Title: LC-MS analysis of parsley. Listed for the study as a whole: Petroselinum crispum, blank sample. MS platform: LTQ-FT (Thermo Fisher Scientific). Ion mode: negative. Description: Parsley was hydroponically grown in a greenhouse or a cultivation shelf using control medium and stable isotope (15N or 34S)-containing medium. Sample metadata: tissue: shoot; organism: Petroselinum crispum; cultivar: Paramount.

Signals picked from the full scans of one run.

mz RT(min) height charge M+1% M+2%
1067.361 43.68 1.7e4 1 61 -
465.271 43.72 7.2e4 1 23 -
234.570 43.72 3.5e4 - - -
234.568 43.72 3.2e4 - - -
825.228 43.72 2.8e4 1 36 -
413.146 43.72 2.2e4 1 24 -
901.299 43.76 5.3e4 1 47 7
935.413 43.76 2.6e4 1 44 -
1005.455 43.76 1.9e4 1 48 -
581.318 43.80 3.9e4 - - -
887.319 43.84 3.9e4 1 39 -
1017.439 43.84 3.7e4 1 56 -
535.313 43.84 2.6e4 1 26 -
1041.252 43.84 1.9e4 1 50 26
637.141 43.87 3.4e4 1 26 -
373.187 43.87 3.1e4 1 22 -
417.177 43.87 3.1e4 1 19 -
385.151 43.87 1.8e4 - - -
647.219 43.92 4.7e4 1 26 -
573.233 43.92 1.7e4 1 35 -
375.166 43.96 5.0e4 - - -
923.304 43.96 4.7e4 1 42 12
593.209 43.96 3.2e4 1 25 -
547.131 43.96 3.2e4 1 24 -
893.293 43.96 2.1e4 1 53 -
631.261 43.96 1.7e4 1 27 -
567.266 43.99 5.9e4 1 31 -
711.344 43.99 4.4e4 1 30 -
521.261 43.99 2.4e4 - - -
727.303 43.99 2.4e4 1 35 -
729.255 43.99 2.2e4 1 35 -
463.219 44.03 3.6e4 - - -
665.303 44.03 3.1e4 1 33 -
461.240 44.03 1.7e4 - - -
569.224 44.07 5.4e4 1 25 -
523.219 44.07 5.3e4 1 26 -
519.172 44.07 2.3e4 - - -
369.119 44.07 2.1e4 - - -
429.213 44.07 2.1e4 1 24 -
787.210 44.10 3.7e4 1 42 -
545.225 44.10 3.6e4 1 21 27
465.235 44.10 2.0e4 - - -
613.214 44.14 9.1e4 1 29 -
595.225 44.14 4.6e4 1 27 -
619.188 44.14 4.2e4 1 25 -
619.261 44.14 2.5e4 1 29 -
551.235 44.14 2.2e4 1 28 -
917.403 44.18 8.6e4 1 44 15
311.099 44.18 6.8e4 1 10 -
371.172 44.18 4.0e4 1 20 -
182.416 44.18 2.4e4 - - -
681.225 44.18 2.0e4 1 31 -
999.409 44.21 4.3e4 1 48 -
647.292 44.21 2.6e4 1 34 -
613.178 44.21 1.9e4 - - -
913.335 44.21 1.7e4 1 42 -
771.272 44.25 5.8e4 1 36 -
415.161 44.25 3.2e4 - - -
729.392 44.25 2.5e4 1 32 -
377.182 44.25 2.4e4 1 19 -
269.103 44.25 2.0e4 - - -
711.214 44.29 9.0e4 1 26 6
535.183 44.29 4.0e4 1 26 -
875.298 44.29 2.8e4 1 51 -
853.278 44.29 2.6e4 1 37 -
355.104 44.29 2.4e4 - - -
591.172 44.33 3.3e4 1 30 -
361.151 44.33 1.8e4 - - -
715.376 44.37 6.0e4 1 36 -
821.381 44.37 3.5e4 1 34 -
703.167 44.37 3.4e4 1 35 -
433.114 44.40 4.9e4 1 24 -
373.151 44.40 2.5e4 - - -
857.403 44.43 7.1e4 1 41 -
303.067 44.43 4.5e4 1 14 -
347.057 44.43 3.4e4 1 16 -
741.261 44.43 3.1e4 1 38 -
657.204 44.43 2.6e4 1 38 -
935.246 44.43 2.6e4 1 41 -
631.188 44.43 2.5e4 - - -
633.241 44.43 2.4e4 1 28 -
703.228 44.43 1.9e4 1 30 -
595.261 44.43 1.9e4 1 31 -
685.271 44.43 1.8e4 1 32 -
927.200 44.47 4.3e4 1 48 -
625.141 44.47 3.8e4 1 25 -
417.213 44.47 3.2e4 1 29 -
537.328 44.47 2.3e4 1 25 -
295.083 44.47 1.7e4 - - -
733.213 44.50 3.9e4 1 36 -
583.334 44.50 3.2e4 1 38 -
609.147 44.54 6.3e4 1 27 -
755.183 44.54 5.5e4 1 34 -
665.136 44.54 4.2e4 1 30 -
467.120 44.54 3.1e4 - - -
857.199 44.54 2.5e4 1 46 -
635.126 44.54 2.2e4 1 32 -
485.167 44.54 2.1e4 1 25 -
713.360 44.54 2.1e4 1 31 -
421.114 44.54 1.8e4 - - -
1069.305 44.54 1.7e4 1 47 -
375.166 44.58 9.2e4 1 15 -
733.274 44.58 3.7e4 1 30 -
709.328 44.58 2.5e4 1 33 -
621.146 44.58 2.3e4 1 35 -
619.225 44.58 1.9e4 1 26 -
677.285 44.58 1.8e4 1 48 -
817.314 44.58 1.8e4 1 46 -
1017.439 44.62 5.9e4 1 43 -
761.266 44.62 5.4e4 1 39 -
781.219 44.62 3.2e4 1 36 -
581.599 44.62 2.0e4 - - -
729.255 44.62 2.0e4 1 41 -
395.193 44.62 1.9e4 - - -
511.240 44.66 3.3e4 1 24 -
1063.258 44.66 2.4e4 1 43 -
839.298 44.66 1.7e4 1 42 -
373.187 44.70 9.3e4 - - -
945.418 44.70 6.3e4 1 48 15
713.261 44.70 4.7e4 1 37 -
725.194 44.70 4.2e4 1 29 -
547.168 44.70 2.4e4 1 24 -
619.261 44.70 2.3e4 1 34 -
471.151 44.70 2.2e4 - - -
803.334 44.70 2.1e4 1 44 -
747.345 44.70 2.0e4 1 45 27
787.361 44.70 1.7e4 1 37 -
771.198 44.74 5.0e4 1 34 -
383.135 44.74 4.8e4 - - -
655.255 44.74 4.2e4 1 33 -
547.204 44.74 4.2e4 1 32 -
765.301 44.74 1.9e4 1 48 -
1019.455 44.78 9.8e4 1 43 16
441.234 44.78 9.4e4 1 16 -
783.366 44.78 5.2e4 1 37 -
419.193 44.78 3.6e4 - - -
609.219 44.78 2.3e4 1 34 -
651.157 44.78 2.3e4 1 32 -
663.287 44.78 1.8e4 - - -
417.177 44.82 5.4e4 1 21 -
835.360 44.82 5.0e4 1 44 -
1351.364 44.82 2.2e4 1 54 25
526.220 44.82 1.9e4 - - -
587.199 44.85 5.4e4 1 24 -
737.189 44.85 3.7e4 1 43 -
1093.363 44.85 3.5e4 1 55 19
225.063 44.85 3.3e4 - - -
549.220 44.85 2.7e4 1 21 -
855.387 44.85 2.6e4 1 55 -
337.589 44.85 2.4e4 - - -
429.177 44.85 2.1e4 - - -
374.191 44.85 1.9e4 - - -
337.593 44.85 1.8e4 - - -
631.225 44.89 6.8e4 1 28 -
841.408 44.89 4.4e4 1 43 -
1203.378 44.89 3.4e4 1 56 20
369.120 44.89 2.7e4 1 18 -
261.737 44.89 2.2e4 - - -
415.125 44.89 1.8e4 - - -
481.230 44.89 1.8e4 - - -
623.141 44.92 4.4e4 1 38 -
881.402 44.92 3.7e4 1 36 -
877.298 44.92 3.1e4 1 45 -
587.235 44.92 2.3e4 1 33 -
943.402 44.96 5.9e4 1 46 -
683.183 44.96 3.8e4 1 28 -
729.392 44.96 2.9e4 1 39 -
650.032 44.96 2.0e4 - - -
559.167 44.99 7.5e4 1 24 -
463.219 44.99 7.5e4 1 22 -
183.088 44.99 5.8e4 3 24 -
963.371 44.99 4.2e4 1 51 18
727.303 44.99 3.7e4 1 32 -
1179.436 44.99 3.0e4 1 47 14
581.609 44.99 2.4e4 - - -
973.449 44.99 2.1e4 1 47 -
917.367 44.99 2.0e4 - - -
881.367 44.99 1.9e4 1 30 -
549.242 44.99 1.8e4 - - -
1107.414 45.02 2.3e4 1 66 -
891.424 45.05 6.2e4 1 44 -
935.413 45.05 4.9e4 1 44 -
274.631 45.05 4.1e4 2 17 -
1053.514 45.05 3.7e4 1 54 -
371.171 45.05 3.6e4 - - -
274.628 45.05 3.5e4 2 20 -
566.246 45.05 3.3e4 - - -
539.227 45.05 3.1e4 1 26 28
465.271 45.05 2.9e4 1 32 -
167.752 45.05 2.5e4 - - -
567.243 45.05 2.1e4 - - -
965.424 45.05 1.9e4 1 55 -
371.208 45.05 1.9e4 - - -
650.002 45.05 1.7e4 - - -
251.625 45.05 1.7e4 - - -
813.200 45.09 2.7e4 1 27 -
917.404 45.09 2.4e4 1 51 -
1007.435 45.09 2.2e4 - - -
1315.451 45.09 1.7e4 1 80 -
589.250 45.12 4.4e4 1 28 -
